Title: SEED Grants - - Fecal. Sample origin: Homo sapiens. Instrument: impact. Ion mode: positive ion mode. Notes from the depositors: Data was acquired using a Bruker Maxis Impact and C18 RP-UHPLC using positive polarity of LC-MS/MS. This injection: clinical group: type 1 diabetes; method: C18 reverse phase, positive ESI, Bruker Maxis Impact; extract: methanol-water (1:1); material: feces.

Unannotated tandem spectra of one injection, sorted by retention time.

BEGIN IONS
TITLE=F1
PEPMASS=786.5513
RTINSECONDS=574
786.5514 100
447.2982 1
505.3424 1
563.3858 1
679.4694 1
621.4261 1
389.2573 1
737.5099 1
117.0928 1
186.1270 1
175.1349 1
157.1064 1
END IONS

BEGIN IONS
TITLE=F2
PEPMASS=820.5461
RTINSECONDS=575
786.5519 100
787.0538 82
787.5546 46
788.0540 17
788.5560 5
802.9067 2
803.2279 2
817.5707 2
789.0536 2
803.5521 1
226.9532 1
158.9652 1
786.0492 1
END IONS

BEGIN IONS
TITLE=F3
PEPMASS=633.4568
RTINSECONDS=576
633.4565 100
211.0983 24
226.9539 17
445.3507 7
158.9669 6
631.4286 4
283.2679 4
212.1027 3
446.3559 2
90.9773 2
309.2816 2
630.5217 2
630.4882 2
463.3611 2
630.4219 1
464.3645 1
310.2885 1
575.3456 1
427.3219 1
END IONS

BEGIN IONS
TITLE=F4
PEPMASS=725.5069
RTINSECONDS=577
725.5081 100
655.4380 10
723.5165 5
722.5081 4
656.4470 4
563.3780 3
320.8630 3
467.3118 3
438.2948 2
447.3048 2
409.2759 2
380.2512 2
409.7712 2
388.8620 2
657.4473 2
233.0803 2
496.8350 2
554.3712 2
723.4202 2
216.9201 2
448.3015 2
679.4643 2
END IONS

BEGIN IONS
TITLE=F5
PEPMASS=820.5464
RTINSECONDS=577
786.5532 100
787.0522 88
787.5547 46
788.0588 15
788.5579 4
226.9534 3
817.0673 3
803.2391 3
817.5580 3
802.9084 2
818.5734 2
786.4099 2
787.4605 2
786.9023 2
816.5734 2
820.5522 2
787.3366 1
785.5342 1
817.8972 1
787.2600 1
158.9665 1
803.5527 1
END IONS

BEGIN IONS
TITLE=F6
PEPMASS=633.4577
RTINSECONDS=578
633.4564 100
211.0978 35
226.9548 32
158.9666 12
631.4367 9
283.2665 8
631.4861 8
630.4865 7
90.9787 6
445.3497 6
212.0994 4
309.2868 4
446.3532 4
630.4283 3
362.9293 3
135.1176 3
377.2333 2
184.8961 2
631.9332 2
463.3527 2
219.0616 2
252.8789 2
END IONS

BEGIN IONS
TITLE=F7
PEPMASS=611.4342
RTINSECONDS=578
611.4337 100
423.3674 18
424.3717 7
608.4197 5
200.9554 5
608.1733 3
283.2679 3
608.5536 3
282.2820 3
609.4199 3
609.4744 2
310.3202 2
609.5649 2
608.4994 2
608.9249 1
357.2043 1
405.3540 1
607.9121 1
173.1571 1
252.8822 1
305.2938 1
608.6650 1
END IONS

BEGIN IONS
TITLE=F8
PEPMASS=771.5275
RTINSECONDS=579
771.5288 100
226.9530 14
447.2985 7
117.0920 5
563.3839 5
389.2592 4
505.3407 4
679.4666 3
175.1344 3
769.5432 3
769.4429 3
621.4231 3
87.0469 2
362.9320 2
737.5150 2
371.2441 2
748.5134 2
769.9407 2
680.4675 2
157.1271 2
158.9638 2
331.2156 1
END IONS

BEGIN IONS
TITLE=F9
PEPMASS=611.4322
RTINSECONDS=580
611.4327 100
608.5566 3
608.4277 3
283.2701 2
609.4685 2
423.3681 2
424.3723 2
200.9549 2
609.5546 2
608.4770 2
608.1757 1
310.3153 1
608.6773 1
282.2818 1
609.4356 1
607.9255 1
357.2074 1
158.9690 1
173.1560 1
304.2693 1
305.3038 1
327.3435 1
END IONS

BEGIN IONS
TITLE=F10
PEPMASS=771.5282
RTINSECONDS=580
771.5262 100
226.9545 11
769.5695 3
748.5287 2
769.5377 2
447.3016 2
563.3839 2
158.9676 2
505.3407 2
175.1336 2
87.0475 2
362.9339 1
430.9224 1
200.1227 1
679.4679 1
621.4180 1
725.8411 1
389.2598 1
770.0147 1
157.1057 1
769.4507 1
622.4290 1
END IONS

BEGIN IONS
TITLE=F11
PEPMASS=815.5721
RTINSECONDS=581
815.5729 100
786.5519 2
787.0527 1
447.2958 1
389.2542 1
233.1780 1
117.0924 1
226.9557 1
679.4666 1
505.3426 1
813.6117 1
355.0333 1
563.3829 1
175.1356 1
186.1262 1
737.5049 1
206.1425 1
621.4254 1
795.5596 1
157.1244 1
812.6118 1
207.9993 1
END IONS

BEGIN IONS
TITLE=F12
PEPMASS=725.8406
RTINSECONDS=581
725.8429 100
226.9544 5
690.4802 5
723.5211 3
409.2729 3
702.9934 3
723.4713 2
320.8689 2
216.9270 2
380.2530 2
438.2942 2
621.4363 2
690.9830 2
447.3024 2
679.4618 2
722.4807 1
525.3610 1
704.0006 1
563.3802 1
467.3143 1
388.8576 1
722.2930 1
END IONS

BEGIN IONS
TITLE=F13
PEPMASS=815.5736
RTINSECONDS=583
815.5724 100
563.3875 1
117.0925 1
505.3412 1
389.2553 1
621.4277 1
447.2960 1
679.4667 1
157.1069 1
737.5106 1
795.5532 1
157.1246 1
99.0824 1
813.6088 1
175.1367 1
186.1272 1
END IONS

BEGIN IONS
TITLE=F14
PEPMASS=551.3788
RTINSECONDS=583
551.3770 100
549.4276 6
548.5254 3
265.1475 3
548.4213 3
548.4906 2
549.3615 2
447.2975 2
END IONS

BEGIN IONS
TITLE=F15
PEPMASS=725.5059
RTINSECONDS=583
725.5084 100
722.4931 7
723.5536 7
226.9520 7
690.4822 7
690.9809 7
320.8648 4
703.0010 4
467.3166 3
438.2981 3
621.4282 3
438.7957 3
723.4573 3
252.8809 3
117.0928 3
703.5010 2
409.2724 2
313.2057 2
525.3636 2
691.4745 2
351.2316 2
641.4609 2
END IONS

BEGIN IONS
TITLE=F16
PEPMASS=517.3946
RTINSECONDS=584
233.1176 100
234.1207 21
235.1319 21
158.9661 15
226.9542 12
515.3978 12
252.8788 9
236.1296 9
515.4572 8
184.8917 7
515.3260 7
END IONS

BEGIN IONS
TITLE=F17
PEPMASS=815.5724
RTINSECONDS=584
815.5726 100
621.4256 1
447.3009 1
563.3822 1
505.3404 1
389.2556 1
679.4728 1
186.1259 1
737.5126 1
175.1358 1
117.0919 1
795.5517 1
157.1250 1
END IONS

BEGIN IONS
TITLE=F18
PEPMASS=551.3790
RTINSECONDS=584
551.3802 100
549.4096 2
548.4200 1
447.3011 1
506.3419 1
409.2724 1
505.3307 1
331.2152 1
265.1441 1
387.2446 1
END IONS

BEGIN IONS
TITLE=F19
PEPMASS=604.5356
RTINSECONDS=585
604.5368 100
602.5154 4
602.4262 3
324.2048 3
601.4431 3
265.9688 2
267.1363 2
158.9663 2
317.1766 2
226.9563 2
319.1892 1
321.1744 1
601.5307 1
347.2267 1
349.2043 1
602.2081 1
602.9246 1
129.9861 1
395.3748 1
200.9523 1
END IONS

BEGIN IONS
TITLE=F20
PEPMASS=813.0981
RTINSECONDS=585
447.2993 100
505.3420 94
621.4283 89
563.3849 83
389.2572 79
679.4675 78
117.0923 69
737.5112 62
186.1275 54
175.1362 54
795.5484 47
157.1065 42
506.3463 39
99.0821 37
157.1243 36
331.2141 35
680.4745 31
622.4244 30
564.3911 30
233.1808 28
313.2033 28
215.1495 24
END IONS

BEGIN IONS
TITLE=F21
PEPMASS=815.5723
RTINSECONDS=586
815.5724 100
447.2977 1
563.3843 1
505.3410 1
679.4668 1
621.4252 1
389.2563 1
117.0926 1
737.5122 1
175.1365 1
795.5551 1
186.1269 1
END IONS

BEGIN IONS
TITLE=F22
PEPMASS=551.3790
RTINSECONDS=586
551.3791 100
549.4388 1
447.2969 1
548.4837 1
505.3436 1
548.4443 1
409.2767 1
117.0926 1
142.9420 1
157.1036 1
380.2511 1
END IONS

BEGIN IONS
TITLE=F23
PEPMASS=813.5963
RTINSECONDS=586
447.2992 100
505.3417 94
563.3840 87
621.4271 80
389.2565 71
117.0923 64
679.4714 62
737.5085 50
175.1346 48
186.1254 41
795.5521 41
233.1785 34
157.1072 31
506.3438 30
622.4291 29
680.4700 26
796.5603 24
448.3007 24
331.2136 23
157.1227 23
215.1481 22
564.3862 22
END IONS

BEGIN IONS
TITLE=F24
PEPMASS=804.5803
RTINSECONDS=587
802.8982 100
447.2998 31
389.2561 28
505.3431 26
563.3845 22
175.1355 20
621.4277 20
117.0922 18
679.4678 17
737.5090 14
186.1269 13
157.1061 11
226.9547 11
801.0515 11
795.5567 10
801.5552 10
233.1805 10
331.2137 9
564.3862 9
313.2042 8
157.1227 8
622.4293 8
END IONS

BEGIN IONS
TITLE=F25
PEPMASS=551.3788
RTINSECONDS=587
551.3784 100
389.2564 1
447.2980 1
549.4248 1
331.2157 1
380.2537 1
548.4761 1
548.4396 1
549.3883 1
506.3423 1
186.1270 1
END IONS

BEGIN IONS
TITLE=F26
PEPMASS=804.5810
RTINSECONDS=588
802.8988 100
801.0500 33
447.2983 29
621.4274 28
563.3846 24
389.2549 24
117.0926 24
505.3386 23
679.4678 22
175.1355 21
737.5101 20
801.5471 20
186.1262 13
226.9545 13
331.2135 12
157.1071 11
448.3016 11
233.1787 11
795.5497 10
506.3444 9
564.3868 9
157.1239 9
END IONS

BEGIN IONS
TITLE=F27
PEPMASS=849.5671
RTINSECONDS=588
815.5723 100
816.0739 90
816.5753 51
817.0754 18
817.5793 7
818.0839 2
815.9283 1
803.2345 1
826.5674 1
END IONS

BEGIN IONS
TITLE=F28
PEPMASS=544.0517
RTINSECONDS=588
261.1500 100
541.3568 13
262.1533 11
447.2967 10
389.2531 8
409.2776 6
496.3327 5
505.3492 5
380.2514 4
467.3182 4
409.7712 4
371.2469 4
200.9553 4
233.1810 4
331.2136 4
438.2986 4
313.2014 4
496.8447 3
81.0316 3
184.8924 3
541.8602 3
90.9777 3
END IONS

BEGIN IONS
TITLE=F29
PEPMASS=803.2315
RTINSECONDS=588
803.2344 100
801.0504 74
800.5479 70
801.5518 41
447.2974 30
505.3404 29
389.2566 27
563.3853 25
621.4267 21
679.4688 20
175.1359 19
117.0929 19
737.5089 17
795.5587 14
233.1772 12
226.9543 12
186.1256 11
157.1053 11
313.2040 11
157.1255 10
115.0776 9
331.2124 8
END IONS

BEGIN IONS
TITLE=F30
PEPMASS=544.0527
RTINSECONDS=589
261.1489 100
262.1512 19
447.2967 15
389.2589 11
409.2751 9
380.2502 9
541.3500 8
409.7785 7
117.0903 6
505.3443 6
496.3396 5
351.2302 4
525.3577 4
541.8508 4
542.5254 4
371.2464 4
184.8911 3
438.2997 3
331.2143 3
467.3102 3
313.1900 3
541.2964 3
END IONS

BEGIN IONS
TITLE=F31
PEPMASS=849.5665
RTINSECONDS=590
815.5732 100
816.0743 96
816.5770 56
817.0779 20
817.5859 5
226.9553 3
846.1203 1
845.6005 1
814.5552 1
815.0529 1
803.5707 1
847.0536 1
END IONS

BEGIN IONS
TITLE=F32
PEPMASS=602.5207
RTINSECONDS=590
602.5190 100
324.2082 18
317.1765 8
599.4314 8
325.2122 8
600.4919 6
267.1352 6
599.4888 5
226.9573 5
600.4207 5
315.1602 4
181.0861 3
158.9666 2
129.9887 2
90.9791 2
318.1806 2
557.5101 2
446.3563 2
265.9635 1
END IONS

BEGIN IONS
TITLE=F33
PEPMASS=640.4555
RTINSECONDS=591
640.4542 100
637.4529 7
637.5101 3
638.4667 3
283.2698 2
158.9680 2
637.9532 2
603.4410 2
619.4644 1
638.9509 1
129.9883 1
309.2806 1
638.5565 1
411.3691 1
310.2845 1
265.9652 1
284.2767 1
638.6115 1
637.5932 1
343.2292 1
END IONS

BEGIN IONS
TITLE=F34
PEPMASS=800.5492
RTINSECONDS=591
800.5479 100
447.2984 6
226.9552 5
505.3396 5
389.2567 5
621.4250 4
679.4701 4
563.3882 4
157.1036 3
795.5521 3
175.1356 3
737.5178 3
117.0938 3
796.5552 2
777.5521 2
313.2014 2
778.0405 2
371.2492 2
622.4346 2
157.1253 2
233.1785 2
797.5765 2
END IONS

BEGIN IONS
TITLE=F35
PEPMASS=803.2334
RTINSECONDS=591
800.5491 100
801.0500 87
801.5526 51
803.2335 50
226.9556 7
389.2560 6
563.3809 5
117.0929 5
505.3391 5
447.3000 5
621.4256 5
679.4698 4
175.1362 4
737.5145 4
795.5447 3
186.1262 3
157.1058 2
233.1777 2
215.1472 2
777.5472 2
680.4720 2
313.2036 2
END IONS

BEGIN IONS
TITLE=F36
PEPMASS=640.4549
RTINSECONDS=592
640.4548 100
637.4506 2
638.5016 2
638.4459 2
637.5195 2
283.2700 1
284.2753 1
619.4719 1
309.2816 1
637.6010 1
411.3735 1
310.2896 1
603.4386 1
638.3688 1
115.1147 1
637.9567 1
212.1014 1
638.9525 1
324.2151 1
638.7019 1
638.7673 1
END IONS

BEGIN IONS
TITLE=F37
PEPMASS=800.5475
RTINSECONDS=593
800.5490 100
226.9535 5
447.2955 3
389.2558 3
563.3799 3
621.4292 3
117.0939 3
505.3380 3
679.4769 3
797.5609 3
796.5640 2
795.5526 2
157.1061 2
175.1354 2
737.5083 2
797.6198 2
438.2936 2
496.3358 2
467.3172 2
798.5534 2
186.1274 2
525.3594 1
END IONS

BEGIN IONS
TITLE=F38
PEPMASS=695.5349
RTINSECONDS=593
695.5312 100
321.2455 23
625.4259 14
226.9524 8
693.4978 6
692.4990 5
322.2459 5
626.4258 5
216.9262 4
692.2286 4
691.9901 3
158.9658 3
629.4231 2
692.7302 2
352.9025 2
552.5452 2
693.9677 2
692.8166 2
693.7974 1
119.0863 1
417.2297 1
200.9581 1
END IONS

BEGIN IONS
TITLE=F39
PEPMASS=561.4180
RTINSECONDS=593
561.4188 100
559.4044 14
559.5236 9
226.9526 8
158.9657 8
282.2865 4
558.4367 3
380.2527 3
249.1136 3
END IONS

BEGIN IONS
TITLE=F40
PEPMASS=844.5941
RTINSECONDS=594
844.5945 100
815.5751 5
816.0776 3
226.9565 2
621.4205 1
737.5134 1
563.3753 1
447.2991 1
679.4711 1
816.5776 1
505.3443 1
186.1274 1
157.1065 1
117.0939 1
175.1345 1
841.5859 1
803.2289 1
802.8915 1
331.2156 1
216.9281 1
206.1428 1
389.2641 1
END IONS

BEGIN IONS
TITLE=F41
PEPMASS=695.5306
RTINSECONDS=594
695.5355 100
226.9543 24
625.4296 23
321.2453 22
692.4821 17
693.5026 15
629.4233 12
691.9829 11
626.4299 10
216.9241 10
692.7285 9
322.2480 9
692.2374 9
158.9662 7
119.0873 6
692.9781 4
661.4071 4
352.8042 4
630.4265 3
692.7988 3
218.9203 3
692.6110 3
END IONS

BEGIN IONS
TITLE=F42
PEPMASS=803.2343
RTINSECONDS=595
800.5483 100
801.0526 84
803.2329 78
801.5542 55
226.9550 12
362.9311 3
496.3408 3
505.3441 2
389.2551 2
438.8034 2
778.0496 2
795.5520 2
117.0910 2
525.3621 2
438.2965 2
800.8011 2
777.5496 2
799.6391 2
157.1043 2
313.2050 2
799.5907 2
801.3885 1
END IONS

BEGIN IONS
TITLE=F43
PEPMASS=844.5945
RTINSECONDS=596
844.5950 100
447.3017 2
563.3821 1
505.3379 1
621.4230 1
117.0928 1
679.4718 1
186.1268 1
389.2585 1
815.5703 1
175.1354 1
795.5597 1
737.5101 1
816.0708 1
226.9523 1
157.1250 1
END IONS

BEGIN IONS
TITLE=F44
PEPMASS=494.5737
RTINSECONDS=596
494.5732 100
492.4624 11
90.9784 3
158.9647 3
226.9550 3
270.3187 2
242.2863 2
242.8482 1
184.8919 1
252.8840 1
71.0853 1
END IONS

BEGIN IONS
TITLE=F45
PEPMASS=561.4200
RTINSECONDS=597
561.4196 100
559.4126 5
559.5281 4
389.2584 4
275.1263 4
409.2749 3
447.2966 3
90.9793 3
158.9635 3
331.2158 3
351.2310 3
117.0919 3
380.2550 2
505.3484 2
280.2699 2
438.2885 2
496.3390 2
558.4908 2
467.3196 2
157.1046 2
467.8217 2
255.1608 2
END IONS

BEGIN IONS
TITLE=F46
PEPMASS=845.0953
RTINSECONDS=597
845.0951 100
563.3842 1
621.4280 1
505.3426 1
447.2994 1
389.2559 1
679.4708 1
175.1357 1
737.5085 1
117.0924 1
843.5833 1
186.1273 1
END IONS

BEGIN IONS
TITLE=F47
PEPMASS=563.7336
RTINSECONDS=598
561.4175 100
226.9545 44
158.9667 33
90.9781 22
389.2580 20
447.2997 19
409.2737 16
438.2957 15
313.2008 11
117.0934 11
175.1348 10
380.2556 10
331.2126 9
380.7535 8
525.3563 8
371.2417 8
438.7922 8
505.3389 8
409.7762 7
561.5403 7
496.3374 7
262.2543 6
END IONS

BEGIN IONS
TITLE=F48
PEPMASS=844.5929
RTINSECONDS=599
844.5934 100
447.2975 1
117.0925 1
563.3836 1
621.4235 1
505.3382 1
389.2566 1
679.4700 1
737.5115 1
175.1346 1
186.1276 1
795.5519 1
END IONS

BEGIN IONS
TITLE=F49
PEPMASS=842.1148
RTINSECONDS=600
505.3423 100
563.3832 91
447.2978 89
389.2568 87
621.4279 84
679.4708 80
737.5112 75
186.1270 74
117.0929 72
795.5523 58
175.1361 52
226.9561 49
622.4300 41
157.1081 39
233.1770 36
564.3871 32
215.1500 31
331.2176 27
680.4748 27
506.3470 26
738.5128 24
244.1701 22
END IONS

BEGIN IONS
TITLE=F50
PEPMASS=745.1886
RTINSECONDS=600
745.1902 100
262.2584 24
263.2575 6
544.5109 6
741.5972 4
742.6041 4
743.5217 4
562.5245 4
226.9533 3
742.5052 3
741.5443 3
409.2747 3
525.8536 3
280.2652 3
250.2532 3
545.5253 3
743.5972 3
265.9660 3
447.3028 2
300.2920 2
743.0186 2
164.9240 2
END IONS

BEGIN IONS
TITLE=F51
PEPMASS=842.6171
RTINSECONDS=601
621.4263 100
563.3838 97
679.4692 94
505.3410 88
447.2987 85
737.5102 69
117.0919 67
389.2570 65
795.5520 60
186.1270 55
157.1070 49
175.1345 42
157.1246 40
564.3859 30
215.1492 30
622.4307 29
233.1788 28
680.4731 28
99.0824 27
331.2142 26
842.6163 26
738.5117 25
END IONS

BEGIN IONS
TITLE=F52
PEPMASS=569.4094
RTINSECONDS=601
226.9544 100
158.9669 60
447.2983 38
389.2576 33
90.9776 29
566.3954 28
505.3405 26
563.3884 25
313.2026 22
409.2729 18
164.9232 17
438.2914 16
380.2556 15
566.9101 13
567.4655 12
467.3137 12
END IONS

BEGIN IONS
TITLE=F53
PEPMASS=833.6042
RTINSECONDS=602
830.0720 100
830.5715 62
829.5709 33
831.0753 28
447.2971 28
505.3428 24
679.4691 21
621.4261 21
389.2570 20
737.5082 20
117.0919 19
563.3851 19
175.1353 19
795.5530 18
186.1260 12
226.9552 12
157.1247 12
680.4693 10
157.1051 10
313.2042 9
99.0816 9
831.5735 8
END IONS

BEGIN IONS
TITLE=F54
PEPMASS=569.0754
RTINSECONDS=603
226.9541 100
158.9665 52
566.9059 17
566.3970 15
90.9786 15
447.2952 15
563.3823 14
389.2560 12
343.2248 11
505.3387 11
380.2472 11
117.0930 10
331.2133 9
129.9905 9
409.2729 8
467.3142 8
371.2482 8
567.4691 8
409.7818 7
566.3453 7
564.3931 7
END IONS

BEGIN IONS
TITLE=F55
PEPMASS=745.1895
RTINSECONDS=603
745.1898 100
262.2571 5
226.9547 3
438.2942 3
742.5136 3
743.0135 2
743.5113 2
496.3354 2
265.9635 2
742.5963 2
741.5849 2
544.5201 2
273.1945 2
389.2515 2
505.3318 2
380.2540 2
621.4204 1
545.5227 1
525.3575 1
563.3950 1
741.5198 1
263.2576 1
END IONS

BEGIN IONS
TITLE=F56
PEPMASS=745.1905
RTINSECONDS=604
745.1909 100
496.3409 4
265.9690 3
743.5287 3
742.5124 3
262.2544 3
409.2699 2
741.5887 2
467.3119 2
447.2995 2
438.2959 2
743.0272 2
164.9230 2
215.1509 2
438.7972 2
737.5205 1
729.2443 1
583.9009 1
226.9564 1
679.4658 1
554.8795 1
467.8171 1
END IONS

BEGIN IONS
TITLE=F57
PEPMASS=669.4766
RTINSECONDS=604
669.4749 100
226.9530 9
666.4609 5
158.9663 5
666.5499 3
665.9578 3
667.5107 3
622.0312 2
90.9790 2
666.2205 2
317.1815 2
667.7755 1
115.1110 1
601.4496 1
265.9669 1
311.3018 1
417.2410 1
666.9535 1
173.1518 1
END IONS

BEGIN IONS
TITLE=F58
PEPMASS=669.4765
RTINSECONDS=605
669.4749 100
226.9553 6
666.4710 3
158.9668 2
666.5415 2
667.5126 2
666.2086 2
665.9660 2
90.9789 1
667.9402 1
317.1783 1
265.9669 1
667.7839 1
666.7371 1
666.9642 1
362.9376 1
173.1586 1
667.3990 1
115.1092 1
601.4273 1
END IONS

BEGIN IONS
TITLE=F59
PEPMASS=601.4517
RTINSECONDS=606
317.1762 100
411.3683 89
601.4519 32
412.3724 27
318.1803 20
599.4673 7
226.9534 7
413.3780 5
158.9665 5
319.1894 3
598.4582 3
90.9782 3
319.2315 2
321.2466 2
315.1597 2
81.0710 1
181.0880 1
132.9927 1
298.3194 1
233.0860 1
200.9514 1
97.1005 1
END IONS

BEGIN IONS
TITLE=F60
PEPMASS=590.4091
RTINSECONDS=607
590.4090 100
587.5568 5
588.4124 4
588.5631 3
142.9404 3
588.9063 3
588.5127 2
305.1735 2
184.8924 2
252.8793 2
587.4235 1
158.9667 1
570.7249 1
320.8702 1
563.3834 1
216.9265 1
351.2305 1
371.2427 1
571.0712 1
226.9549 1
525.3621 1
409.2725 1
END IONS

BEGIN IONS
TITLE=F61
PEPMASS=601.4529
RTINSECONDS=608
411.3672 100
317.1766 61
412.3717 31
601.4539 25
226.9546 12
318.1780 10
599.4698 9
158.9659 8
413.3748 7
598.4791 5
321.2421 4
90.9770 4
315.1537 4
319.2267 4
319.1941 3
129.9900 2
81.0723 2
411.2619 2
347.2277 2
323.2565 2
END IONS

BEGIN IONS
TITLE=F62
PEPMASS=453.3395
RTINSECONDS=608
187.0388 100
450.4183 18
453.3369 10
451.4228 10
188.0435 8
184.8895 8
199.0618 6
450.3679 5
END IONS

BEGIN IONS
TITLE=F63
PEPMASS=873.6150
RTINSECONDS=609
873.6148 100
226.9538 1
679.4677 1
447.2978 1
563.3806 1
621.4188 1
505.3426 1
175.1349 1
853.5928 1
117.0924 1
844.5967 1
737.5202 1
795.5560 1
186.1271 1
233.1768 1
389.2540 1
845.1069 1
215.1472 1
99.0819 1
265.9656 1
680.4760 1
END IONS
